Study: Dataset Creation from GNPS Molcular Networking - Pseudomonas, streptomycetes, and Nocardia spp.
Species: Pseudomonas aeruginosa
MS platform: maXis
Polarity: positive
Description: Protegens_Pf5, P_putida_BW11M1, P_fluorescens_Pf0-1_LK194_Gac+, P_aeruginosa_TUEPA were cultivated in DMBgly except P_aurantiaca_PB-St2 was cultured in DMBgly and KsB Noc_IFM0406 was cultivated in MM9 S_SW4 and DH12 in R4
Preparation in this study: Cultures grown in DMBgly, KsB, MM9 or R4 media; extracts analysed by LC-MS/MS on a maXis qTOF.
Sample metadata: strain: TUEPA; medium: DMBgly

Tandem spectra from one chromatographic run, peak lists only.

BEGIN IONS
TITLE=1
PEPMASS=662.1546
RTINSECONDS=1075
128.0526 5
163.0333 9
172.0427 16
173.0507 27
202.0324 5
334.0682 11
334.1017 6
335.0760 100
336.0803 21
337.0732 9
END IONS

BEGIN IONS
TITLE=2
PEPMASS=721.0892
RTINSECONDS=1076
389.0413 9
395.0524 6
421.0142 3
568.0458 100
569.0490 34
570.0520 19
571.0558 5
586.0564 23
587.0595 8
588.0654 4
END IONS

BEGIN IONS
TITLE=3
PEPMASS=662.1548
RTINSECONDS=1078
128.0536 8
163.0325 7
172.0429 13
173.0506 29
174.0572 8
334.0683 9
335.0759 100
336.0807 28
337.0726 8
513.1100 6
END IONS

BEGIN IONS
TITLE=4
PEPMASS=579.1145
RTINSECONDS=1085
190.0325 5
349.0637 4
425.1068 6
426.0910 4
427.1025 3
443.1182 60
444.1197 17
445.1141 5
561.1064 3
579.1163 100
END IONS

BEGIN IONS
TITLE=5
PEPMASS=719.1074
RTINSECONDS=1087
248.0202 29
249.0230 4
307.0541 17
308.0556 3
325.0647 30
326.0676 5
394.0445 23
395.0520 100
396.0550 21
397.0501 8
END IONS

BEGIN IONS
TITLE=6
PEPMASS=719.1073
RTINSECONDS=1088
248.0203 29
249.0234 4
307.0541 17
308.0570 3
325.0646 30
326.0676 6
394.0446 27
395.0521 100
396.0552 24
397.0498 10
END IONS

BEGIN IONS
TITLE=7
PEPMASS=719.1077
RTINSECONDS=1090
248.0204 31
249.0237 4
307.0542 16
308.0571 3
325.0648 30
326.0679 5
394.0447 27
395.0522 100
396.0549 23
397.0504 11
END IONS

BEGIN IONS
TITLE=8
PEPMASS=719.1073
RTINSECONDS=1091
248.0204 28
249.0235 4
307.0543 16
308.0569 3
325.0648 30
326.0677 6
394.0446 25
395.0521 100
396.0552 24
397.0502 10
END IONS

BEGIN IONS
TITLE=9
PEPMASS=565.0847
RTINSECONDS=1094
100.0216 7
260.1658 3
288.0389 100
289.0446 32
290.0353 11
291.0408 3
349.0642 4
466.0721 16
467.0741 4
468.0697 3
END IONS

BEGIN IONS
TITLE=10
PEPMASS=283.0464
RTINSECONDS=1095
100.0215 100
120.0449 12
178.0323 49
180.0478 25
190.0325 55
191.0393 25
204.0479 15
219.0591 16
220.0655 8
248.0204 11
END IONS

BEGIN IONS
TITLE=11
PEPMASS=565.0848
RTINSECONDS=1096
100.0214 8
288.0389 100
289.0446 31
290.0352 9
291.0412 3
347.0348 2
349.0635 4
466.0720 18
467.0749 4
468.0681 3
END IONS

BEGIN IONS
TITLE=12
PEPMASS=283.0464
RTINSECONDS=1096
100.0216 100
120.0445 14
178.0321 46
180.0478 28
190.0326 68
191.0392 26
204.0476 13
219.0579 21
248.0201 11
273.0171 13
END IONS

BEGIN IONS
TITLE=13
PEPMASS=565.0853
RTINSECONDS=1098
100.0216 6
288.0390 100
289.0451 32
290.0364 9
291.0399 3
349.0639 6
466.0716 15
467.0754 5
468.0683 2
END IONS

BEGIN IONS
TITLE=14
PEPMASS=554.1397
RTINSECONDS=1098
178.0318 17
216.0665 19
216.1026 20
219.9890 33
222.0224 38
277.0471 16
321.0364 100
322.0396 19
339.0473 30
518.1168 19
END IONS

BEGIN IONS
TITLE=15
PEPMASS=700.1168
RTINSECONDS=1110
146.0273 56
172.0433 39
377.0657 46
378.0720 25
522.0858 100
523.0900 34
524.0850 17
529.0826 8
555.0984 22
556.1038 8
END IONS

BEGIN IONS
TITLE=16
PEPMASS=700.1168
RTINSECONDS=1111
146.0272 52
172.0428 38
377.0657 41
378.0717 21
522.0854 100
523.0892 30
524.0842 15
529.0838 10
555.0983 25
556.1024 10
END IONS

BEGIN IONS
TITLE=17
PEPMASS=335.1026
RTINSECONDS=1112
162.0553 54
163.0583 5
174.0551 8
211.0870 7
223.0868 6
248.0200 4
289.0103 8
293.1653 100
321.1598 6
335.1029 7
END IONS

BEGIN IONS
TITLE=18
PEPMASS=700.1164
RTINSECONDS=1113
146.0273 59
172.0431 38
377.0655 45
378.0713 22
522.0856 100
523.0892 29
524.0825 17
529.0832 8
555.0980 25
556.1008 7
END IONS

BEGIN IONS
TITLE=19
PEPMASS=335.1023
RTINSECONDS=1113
162.0551 71
163.0583 7
174.0550 8
211.0865 6
223.0865 8
237.1038 5
289.0095 13
293.1653 100
321.1606 7
335.1042 12
END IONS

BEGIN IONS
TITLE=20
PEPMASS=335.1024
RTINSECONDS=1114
162.0554 79
163.0581 9
174.0553 8
190.0318 8
211.0867 6
222.0219 6
223.0876 10
289.0099 15
293.1655 100
335.1028 11
END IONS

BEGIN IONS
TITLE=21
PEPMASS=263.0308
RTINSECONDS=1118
61.0108 6
120.0436 3
190.0341 4
203.0279 100
204.0314 8
204.0479 19
222.0234 3
260.1653 13
261.1675 7
263.0309 25
END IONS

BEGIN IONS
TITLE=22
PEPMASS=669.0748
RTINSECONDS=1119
217.0437 9
463.0486 24
464.0562 100
465.0591 27
466.0540 14
467.0552 3
651.0640 4
669.0762 14
END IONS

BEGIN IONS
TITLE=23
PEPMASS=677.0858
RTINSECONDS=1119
222.0227 9
224.0381 7
287.0494 8
307.0753 6
321.0369 5
339.0470 32
341.0632 100
342.0665 16
343.0604 10
379.0580 5
END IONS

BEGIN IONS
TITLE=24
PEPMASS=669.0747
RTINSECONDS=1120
206.0278 2
217.0434 9
463.0487 25
464.0560 100
465.0586 27
466.0537 14
467.0555 3
651.0653 4
669.0767 15
END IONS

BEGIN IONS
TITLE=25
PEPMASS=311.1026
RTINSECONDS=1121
95.0857 4
146.0603 100
147.0637 10
164.0709 29
165.0737 4
172.0432 6
178.0324 6
247.0872 10
271.0539 4
308.0866 6
END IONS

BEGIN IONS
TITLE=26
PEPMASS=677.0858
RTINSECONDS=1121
222.0225 7
224.0381 7
287.0489 7
307.0755 5
313.1329 10
339.0472 26
340.0500 5
341.0630 100
342.0657 16
343.0606 9
END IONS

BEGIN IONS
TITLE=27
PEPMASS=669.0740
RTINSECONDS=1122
206.0275 2
217.0435 8
463.0483 23
464.0560 100
465.0588 28
466.0536 14
467.0562 3
651.0656 4
669.0761 14
END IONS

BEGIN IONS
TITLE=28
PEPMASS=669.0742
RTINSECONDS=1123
217.0435 8
463.0482 25
464.0559 100
465.0587 29
466.0528 14
467.0557 3
651.0651 4
669.0762 14
END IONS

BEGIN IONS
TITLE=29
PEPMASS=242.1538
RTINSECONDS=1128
120.0444 1
159.0679 2
172.0762 2
174.0550 2
184.0760 23
185.0836 21
186.0904 7
187.0946 1
198.0923 2
242.1545 100
END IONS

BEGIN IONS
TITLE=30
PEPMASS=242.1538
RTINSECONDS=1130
159.0681 4
172.0758 3
173.0820 1
174.0553 1
184.0760 23
185.0834 24
186.0900 7
187.0952 1
198.0922 1
242.1543 100
END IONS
